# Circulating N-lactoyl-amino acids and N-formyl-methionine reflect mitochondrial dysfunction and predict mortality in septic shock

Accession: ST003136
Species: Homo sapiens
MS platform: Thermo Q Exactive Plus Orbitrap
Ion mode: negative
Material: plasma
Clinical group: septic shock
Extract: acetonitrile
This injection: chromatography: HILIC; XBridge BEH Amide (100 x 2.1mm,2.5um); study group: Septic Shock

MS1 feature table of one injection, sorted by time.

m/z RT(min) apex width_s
77.021 4.57 8.0e5 7
279.089 4.57 7.3e5 8
197.808 4.57 6.0e5 7
160.842 4.57 5.8e5 10
162.839 4.57 5.4e5 10
150.040 4.57 4.8e5 8
304.085 4.57 3.3e5 6
201.989 4.57 2.7e5 4
142.051 4.57 2.7e5 8
278.093 4.57 1.9e5 8
369.134 4.57 1.7e5 7
230.047 4.57 1.4e5 7
188.093 4.57 1.3e5 10
179.021 4.57 1.3e5 7
229.008 4.57 1.3e5 5
235.063 4.57 1.2e5 5
184.062 4.57 1.2e5 5
213.113 4.57 1.1e5 13
188.036 4.57 1.1e5 6
155.046 4.57 1.1e5 10
191.093 4.57 9.7e4 14
185.013 4.57 8.1e4 8
120.997 4.57 6.2e4 6
302.099 4.57 5.6e4 5
340.125 4.57 5.5e4 8
281.126 4.57 4.1e4 6
82.030 4.59 7.6e5 8
365.120 4.59 5.8e5 6
194.046 4.59 4.5e5 13
102.020 4.59 4.1e5 10
222.098 4.59 2.5e5 8
100.041 4.59 2.1e5 10
311.062 4.59 2.0e5 5
367.136 4.59 1.8e5 6
173.026 4.59 1.4e5 6
326.074 4.59 1.0e5 5
289.068 4.59 9.9e4 5
372.097 4.59 6.9e4 10
473.969 4.59 6.9e4 8
339.111 4.59 6.8e4 6
235.119 4.59 5.2e4 7
271.119 4.59 4.5e4 6
318.997 4.59 3.7e4 5
223.009 4.61 9.5e4 6
211.098 4.61 7.0e4 6
371.149 4.61 5.8e4 5
191.056 4.61 3.7e4 25
235.046 4.61 3.4e4 5
171.041 4.63 8.2e5 6
211.001 4.63 3.4e5 5
223.098 4.63 2.9e5 7
147.066 4.63 2.4e5 7
434.021 4.63 2.1e5 10
147.030 4.63 1.9e5 8
259.013 4.63 1.5e5 8
195.035 4.63 1.5e5 6
113.036 4.63 1.2e5 18
282.997 4.63 1.1e5 6
132.997 4.63 9.6e4 8
208.006 4.63 8.8e4 7
179.108 4.63 7.9e4 6
113.061 4.63 7.8e4 10
811.047 4.63 6.7e4 6
127.051 4.63 6.5e4 6
175.061 4.63 5.3e4 15
157.050 4.63 5.3e4 14
318.013 4.63 5.1e4 5
282.067 4.63 4.6e4 6
431.985 4.63 3.5e4 6
430.005 4.65 6.0e5 10
539.139 4.65 5.7e5 7
412.039 4.65 5.3e5 7
483.151 4.65 5.0e5 10
326.125 4.65 4.0e5 7
437.034 4.65 3.6e5 6
416.011 4.65 3.6e5 10
316.051 4.65 2.4e5 7
410.060 4.65 2.4e5 6
319.020 4.65 2.0e5 7
212.002 4.65 1.9e5 7
332.145 4.65 1.8e5 6
368.049 4.65 1.8e5 7
354.083 4.65 1.3e5 7
789.064 4.65 1.3e5 6
124.023 4.65 1.3e5 7
328.107 4.65 1.3e5 7
157.025 4.65 1.2e5 7
393.045 4.65 1.1e5 7
168.013 4.65 9.8e4 6
110.007 4.65 9.0e4 6
163.008 4.65 8.8e4 7
511.108 4.65 7.7e4 5
123.997 4.65 6.6e4 10
440.034 4.65 6.1e4 5
152.049 4.65 5.6e4 6
476.032 4.65 5.5e4 6
132.030 4.65 4.5e4 11
366.034 4.65 4.4e4 5
153.997 4.65 4.4e4 6
135.030 4.65 4.3e4 7
306.049 4.65 4.2e4 5
206.082 4.65 4.1e4 8
515.094 4.65 3.8e4 6
122.990 4.65 3.7e4 5
176.093 4.67 7.1e5 7
399.130 4.67 2.2e5 10
451.987 4.67 1.5e5 10
283.030 4.67 1.4e5 21
199.062 4.67 8.4e4 7
173.082 4.67 7.3e4 19
202.109 4.67 6.0e4 6
342.102 4.67 3.9e4 11
201.113 4.69 2.5e5 7
291.109 4.69 1.8e5 12
94.981 4.69 1.2e5 52
198.114 4.69 4.3e4 7
498.014 4.69 4.1e4 7
245.034 4.71 2.6e5 6
223.061 4.71 2.3e5 8
226.058 4.71 1.0e5 10
259.119 4.71 7.2e4 5
225.088 4.71 6.0e4 11
100.986 4.71 4.3e4 23
225.077 4.71 3.9e4 6
142.087 4.73 3.3e5 7
577.068 4.73 1.7e5 7
247.031 4.73 7.4e4 8
599.050 4.73 6.3e4 5
490.072 4.73 6.1e4 6
354.104 4.73 5.0e4 9
330.040 4.73 3.8e4 5
339.076 4.73 3.7e4 7
204.014 4.75 2.6e5 11
181.951 4.75 2.2e5 9
283.078 4.75 2.2e5 7
199.072 4.75 1.9e5 6
199.098 4.75 1.6e5 8
403.122 4.75 1.6e5 7
189.077 4.75 1.5e5 7
311.666 4.75 1.4e5 6
182.116 4.75 1.3e5 6
266.014 4.75 6.1e4 8
107.050 4.75 6.1e4 5
243.124 4.75 4.5e4 6
286.017 4.75 4.2e4 8
349.051 4.75 4.1e4 6
531.281 4.75 3.6e4 5
261.973 4.75 3.5e4 8
171.041 4.77 6.8e5 7
222.135 4.77 4.5e5 11
468.171 4.77 3.3e5 7
214.102 4.77 2.6e5 7
339.056 4.77 1.2e5 11
267.010 4.77 1.0e5 8
481.158 4.77 8.4e4 6
106.044 4.77 6.7e4 5
141.092 4.77 3.6e4 30
262.070 4.79 4.9e5 8
385.088 4.79 4.3e5 7
238.025 4.79 2.8e5 8
592.075 4.79 2.7e5 7
112.015 4.79 2.3e5 11
276.088 4.79 2.0e5 5
163.040 4.79 1.6e5 7
122.000 4.79 1.6e5 8
140.023 4.79 1.5e5 8
383.123 4.79 1.2e5 5
403.027 4.79 1.1e5 7
166.003 4.79 9.7e4 7
307.084 4.79 9.5e4 14
590.109 4.79 9.1e4 6
181.064 4.79 8.9e4 5
322.065 4.79 8.1e4 6
280.084 4.79 7.5e4 6
202.049 4.79 7.2e4 7
119.050 4.79 6.8e4 6
297.949 4.79 6.6e4 8
343.187 4.79 6.4e4 5
93.035 4.79 5.8e4 11
427.161 4.79 5.7e4 5
608.048 4.79 5.6e4 5
208.062 4.79 5.0e4 7
140.047 4.79 4.7e4 17
331.083 4.79 4.4e4 7
217.083 4.81 9.7e5 7
239.991 4.81 7.1e5 9
360.130 4.81 5.3e5 6
264.035 4.81 2.5e5 11
111.031 4.81 2.4e5 9
397.116 4.81 2.4e5 14
365.071 4.81 2.1e5 7
541.265 4.81 2.1e5 6
445.012 4.81 1.9e5 7
277.074 4.81 1.4e5 11
146.025 4.81 1.3e5 65
332.080 4.81 1.2e5 12
327.072 4.81 9.0e4 7
280.071 4.81 8.5e4 5
324.073 4.81 8.0e4 9
443.047 4.81 7.6e4 6
136.040 4.81 7.6e4 14
90.010 4.81 7.4e4 43
396.120 4.81 6.7e4 12
447.009 4.81 5.8e4 7
319.143 4.81 4.9e4 5
467.091 4.81 4.5e4 6
158.939 4.81 4.3e4 24
338.089 4.83 8.0e5 6
182.025 4.83 3.7e5 5
510.141 4.83 2.1e5 6
236.060 4.83 2.1e5 6
324.094 4.83 1.6e5 21
171.066 4.83 1.4e5 6
244.094 4.83 1.2e5 7
117.929 4.83 5.6e4 14
526.136 4.83 5.4e4 7
410.147 4.83 5.3e4 6
166.029 4.83 5.1e4 5
284.052 4.83 4.6e4 6
187.061 4.83 4.1e4 14
122.036 4.83 3.8e4 8
129.039 4.85 1.0e6 4
189.088 4.85 2.9e5 7
248.112 4.85 1.2e5 9
278.981 4.85 1.2e5 14
122.025 4.85 1.2e5 13
98.949 4.85 1.1e5 25
145.062 4.85 1.0e5 7
152.996 4.85 9.4e4 9
194.906 4.85 8.8e4 14
194.026 4.85 8.0e4 9
200.969 4.85 7.5e4 6
221.951 4.85 6.8e4 11
182.058 4.85 6.5e4 8
80.965 4.85 6.4e4 7
216.981 4.85 4.1e4 6
159.066 4.85 4.0e4 19
329.029 4.87 6.6e5 6
197.082 4.87 4.6e5 6
198.075 4.87 3.5e5 7
296.135 4.87 2.3e5 6
204.088 4.87 2.2e5 7
178.037 4.87 2.1e5 6
192.030 4.87 2.1e5 12
156.053 4.87 1.7e5 13
134.028 4.87 1.5e5 8
294.056 4.87 1.3e5 14
333.057 4.87 1.3e5 7
323.114 4.87 9.8e4 8
250.076 4.87 9.8e4 6
102.064 4.87 6.7e4 46
186.089 4.87 6.4e4 6
100.946 4.87 5.2e4 17
187.991 4.87 5.2e4 9
373.044 4.87 4.9e4 13
88.988 4.87 4.5e4 14
154.948 4.87 4.4e4 7
291.109 4.89 8.7e5 6
136.892 4.89 4.6e5 11
181.966 4.89 4.5e5 9
74.025 4.89 3.7e5 8
377.097 4.89 2.6e5 6
210.038 4.89 2.4e5 9
117.069 4.89 2.4e5 7
185.994 4.89 2.1e5 9
476.025 4.89 1.8e5 5
189.040 4.89 1.7e5 8
307.047 4.89 1.5e5 6
104.036 4.89 1.5e5 8
135.895 4.89 1.5e5 12
183.963 4.89 1.4e5 9
365.090 4.89 8.4e4 12
136.007 4.89 8.3e4 7
164.012 4.89 7.6e4 6
156.064 4.89 7.3e4 6
346.966 4.89 6.4e4 5
112.937 4.89 6.3e4 6
137.892 4.89 5.5e4 14
361.008 4.89 3.6e4 12
79.957 4.91 7.6e5 7
227.961 4.91 5.5e5 6
281.068 4.91 4.9e5 6
275.032 4.91 4.5e5 7
418.001 4.91 3.3e5 5
253.072 4.91 3.0e5 9
326.109 4.91 2.9e5 11
319.072 4.91 2.8e5 5
174.077 4.91 2.6e5 8
257.078 4.91 2.6e5 5
125.007 4.91 2.6e5 8
543.015 4.91 2.3e5 5
129.032 4.91 2.2e5 7
521.033 4.91 2.1e5 5
150.017 4.91 1.8e5 7
286.978 4.91 1.7e5 6
226.084 4.91 1.6e5 5
194.057 4.91 1.6e5 6
345.097 4.91 1.6e5 5
564.997 4.91 1.6e5 5
428.112 4.91 1.3e5 6
251.018 4.91 1.2e5 5
125.004 4.91 1.1e5 9
422.029 4.91 1.1e5 5
334.095 4.91 1.1e5 7
84.046 4.91 1.1e5 8
328.963 4.91 1.0e5 6
119.976 4.91 8.9e4 6
285.095 4.91 8.3e4 7
200.986 4.91 7.6e4 19
293.043 4.91 6.6e4 6
337.095 4.91 5.7e4 13
190.072 4.91 5.3e4 13
171.020 4.91 4.8e4 29
156.001 4.91 3.9e4 7
504.188 4.93 5.6e5 7
223.098 4.93 4.5e5 7
338.109 4.93 2.3e5 8
229.083 4.93 1.8e5 6
334.082 4.93 1.4e5 7
455.120 4.93 1.4e5 6
179.108 4.93 1.3e5 7
164.000 4.93 1.1e5 7
122.025 4.93 9.4e4 5
218.104 4.93 9.1e4 6
364.093 4.93 7.5e4 7
316.045 4.93 5.7e4 9
291.027 4.93 4.4e4 31
174.105 4.93 4.4e4 5
399.130 4.95 9.0e5 5
529.193 4.95 8.5e5 6
292.140 4.95 5.7e5 12
264.093 4.95 5.0e5 6
158.046 4.95 4.5e5 8
357.111 4.95 4.5e5 6
206.010 4.95 3.5e5 12
298.160 4.95 2.6e5 9
208.985 4.95 1.5e5 8
356.114 4.95 1.3e5 7
211.098 4.95 6.1e4 9
248.150 4.95 4.2e4 6
145.051 4.97 7.8e4 9
288.014 4.97 6.2e4 7
551.175 4.97 6.1e4 5
91.051 4.97 3.7e4 5
103.004 4.99 7.7e5 39
293.069 4.99 5.5e5 6
292.072 4.99 1.5e5 5
138.020 4.99 5.9e4 27
132.946 4.99 4.8e4 37
349.125 5.01 7.0e5 9
252.064 5.01 5.9e5 6
116.972 5.01 4.4e5 7
165.019 5.01 2.7e5 35
275.054 5.01 2.1e5 11
287.161 5.01 1.6e5 5
118.970 5.01 1.1e5 6
277.051 5.01 5.6e4 5
158.989 5.01 4.9e4 20
85.030 5.02 1.0e6 4
128.072 5.02 9.0e5 7
160.062 5.02 8.7e5 7
261.029 5.02 7.5e5 7
82.954 5.02 6.6e5 35
142.051 5.02 6.1e5 7
193.018 5.02 6.1e5 14
355.146 5.02 2.8e5 9
84.951 5.02 2.4e5 38
209.067 5.02 1.9e5 14
225.077 5.02 1.5e5 6
230.115 5.02 1.1e5 7
112.040 5.02 9.3e4 9
360.097 5.04 8.2e5 7
163.025 5.04 8.1e5 16
285.083 5.04 8.0e5 8
248.072 5.04 7.8e5 12
215.021 5.04 7.6e5 7
518.203 5.04 5.3e5 9
308.135 5.04 4.4e5 5
310.091 5.04 4.3e5 8
146.082 5.04 4.2e5 7
203.067 5.04 2.6e5 6
305.023 5.04 2.5e5 14
283.068 5.04 2.4e5 6
231.099 5.04 2.3e5 7
340.125 5.04 2.2e5 5
89.020 5.04 2.1e5 13
243.062 5.04 2.1e5 12
310.114 5.04 1.9e5 8
390.151 5.04 1.8e5 5
328.107 5.04 1.7e5 5
341.073 5.04 1.5e5 6
370.181 5.04 1.5e5 8
172.098 5.04 1.3e5 12
115.053 5.04 1.3e5 7
123.056 5.04 1.2e5 9
207.066 5.04 1.1e5 7
304.071 5.06 7.5e5 8
296.135 5.06 7.0e5 5
369.121 5.06 5.7e5 9
366.151 5.06 5.6e5 9
